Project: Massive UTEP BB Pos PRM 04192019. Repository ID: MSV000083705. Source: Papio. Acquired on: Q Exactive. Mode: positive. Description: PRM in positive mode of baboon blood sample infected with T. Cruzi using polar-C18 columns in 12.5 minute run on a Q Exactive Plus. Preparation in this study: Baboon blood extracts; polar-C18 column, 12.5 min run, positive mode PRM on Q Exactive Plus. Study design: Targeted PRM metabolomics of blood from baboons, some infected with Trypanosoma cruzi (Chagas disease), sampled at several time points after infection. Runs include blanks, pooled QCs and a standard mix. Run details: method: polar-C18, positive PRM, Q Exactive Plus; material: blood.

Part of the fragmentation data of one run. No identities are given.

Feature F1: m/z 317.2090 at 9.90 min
80.9484 : 100.0 / 195.9299 : 78.4 / 303.8581 : 75.5

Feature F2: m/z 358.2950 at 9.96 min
112.9219 : 4.2 / 124.1386 : 4.1 / 129.1039 : 4.2 / 135.1030 : 4.0 / 237.1374 : 5.9 / 317.1658 : 6.1 /
332.8764 : 4.5 / 342.1956 : 100.0 / 343.2029 : 7.8

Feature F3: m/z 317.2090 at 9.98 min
80.9482 : 100.0

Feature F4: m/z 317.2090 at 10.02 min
69.0034 : 35.2 / 80.9483 : 100.0 / 103.1081 : 40.1 / 141.0714 : 45.6

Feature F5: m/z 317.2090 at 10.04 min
112.0125 : 100.0

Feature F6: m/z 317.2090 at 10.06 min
68.9951 : 59.1 / 80.9479 : 100.0 / 286.7042 : 57.7

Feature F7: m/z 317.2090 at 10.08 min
80.9484 : 100.0 / 112.0869 : 84.2 / 119.9762 : 65.8 / 136.0874 : 81.8 / 295.7252 : 62.2

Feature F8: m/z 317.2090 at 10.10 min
80.9484 : 100.0 / 89.9756 : 56.0 / 136.1752 : 51.8 / 314.8948 : 59.1

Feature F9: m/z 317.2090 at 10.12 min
80.9485 : 100.0 / 192.8962 : 70.7

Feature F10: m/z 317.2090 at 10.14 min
69.0485 : 19.4 / 80.9483 : 100.0

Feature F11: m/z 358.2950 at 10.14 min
67.0547 : 4.9 / 93.0854 : 4.9 / 119.0225 : 5.1 / 150.0088 : 4.9 / 151.0969 : 5.5 / 200.1639 : 5.6 /
235.9828 : 5.3 / 269.2434 : 5.5 / 285.2273 : 5.6 / 342.1953 : 100.0 / 343.2017 : 7.5

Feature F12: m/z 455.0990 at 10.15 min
57.0705 : 10.8 / 71.0861 : 4.0 / 93.0703 : 3.0 / 138.1278 : 4.7 / 184.1331 : 6.7 / 187.0361 : 100.0 /
188.0397 : 48.2 / 189.0416 : 2.9 / 317.7013 : 3.7 / 342.0961 : 2.7 / 343.4033 : 2.9 / 436.4150 : 3.8

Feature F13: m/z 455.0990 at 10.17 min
55.0549 : 2.3 / 57.0708 : 2.7 / 89.0600 : 3.3 / 138.1276 : 2.7 / 163.1410 : 2.1 / 184.1339 : 4.1 /
187.0363 : 100.0 / 188.0396 : 46.3 / 189.0417 : 3.0 / 228.0631 : 2.6 / 233.8242 : 2.2 / 436.4138 : 3.7

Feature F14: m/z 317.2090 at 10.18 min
80.9481 : 100.0 / 95.9791 : 15.3 / 167.0769 : 18.7 / 286.2777 : 17.2

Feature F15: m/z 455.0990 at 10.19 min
57.0707 : 5.7 / 71.0860 : 3.6 / 89.0602 : 3.9 / 95.0861 : 3.8 / 112.9673 : 3.4 / 170.1482 : 3.2 /
184.1331 : 5.6 / 187.0364 : 100.0 / 188.0394 : 56.7 / 264.7783 : 3.1 / 415.8987 : 3.5 / 436.4096 : 4.1

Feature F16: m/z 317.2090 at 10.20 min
80.9483 : 100.0 / 97.1309 : 22.5

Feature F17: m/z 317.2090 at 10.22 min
69.9893 : 54.6 / 71.9711 : 57.9 / 80.9484 : 100.0 / 117.0131 : 56.3

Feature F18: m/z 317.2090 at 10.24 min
80.9482 : 100.0 / 98.0345 : 20.7 / 131.9206 : 20.3

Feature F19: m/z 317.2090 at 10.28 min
80.9483 : 100.0 / 87.0062 : 26.7 / 163.8914 : 25.5

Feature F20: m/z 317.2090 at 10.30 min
62.0731 : 41.9 / 69.0707 : 39.9 / 80.9484 : 100.0

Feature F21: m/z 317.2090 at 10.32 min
80.9483 : 100.0 / 167.9264 : 18.0 / 221.1008 : 25.5 / 296.9935 : 17.4 / 300.9558 : 20.1 / 314.1136 : 17.8

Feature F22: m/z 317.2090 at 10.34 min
76.0676 : 45.5 / 80.9483 : 100.0 / 81.0707 : 48.0 / 270.2335 : 58.4

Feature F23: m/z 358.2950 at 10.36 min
267.9516 : 6.3 / 303.1947 : 5.6 / 317.3087 : 6.0 / 342.1961 : 100.0 / 343.2035 : 19.0

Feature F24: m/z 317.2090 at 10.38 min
67.0439 : 16.0 / 68.8872 : 22.4 / 80.9484 : 100.0 / 136.9445 : 18.0 / 291.0579 : 19.6

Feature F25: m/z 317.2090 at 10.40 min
54.8968 : 17.7 / 58.9533 : 15.7 / 65.9141 : 16.7 / 80.9482 : 100.0 / 306.9102 : 17.5

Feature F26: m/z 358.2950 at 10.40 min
219.0922 : 8.3 / 342.1958 : 100.0 / 343.2025 : 25.1

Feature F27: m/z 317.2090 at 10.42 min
52.9328 : 51.0 / 57.0733 : 54.1 / 76.0397 : 46.2 / 80.9483 : 100.0 / 101.0219 : 51.0 / 143.9344 : 56.9

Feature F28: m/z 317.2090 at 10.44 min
74.0472 : 36.3 / 80.9484 : 100.0 / 246.7263 : 41.0 / 296.8752 : 41.2 / 309.1728 : 50.0

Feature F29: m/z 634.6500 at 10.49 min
57.0706 : 77.4 / 81.0703 : 86.8 / 89.0600 : 59.1 / 104.1317 : 61.7 / 109.1014 : 100.0 / 154.1487 : 55.9 /
184.0738 : 74.9 / 242.0061 : 63.7 / 257.1469 : 67.3

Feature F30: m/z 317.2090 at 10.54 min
98.0712 : 90.0 / 178.8424 : 100.0
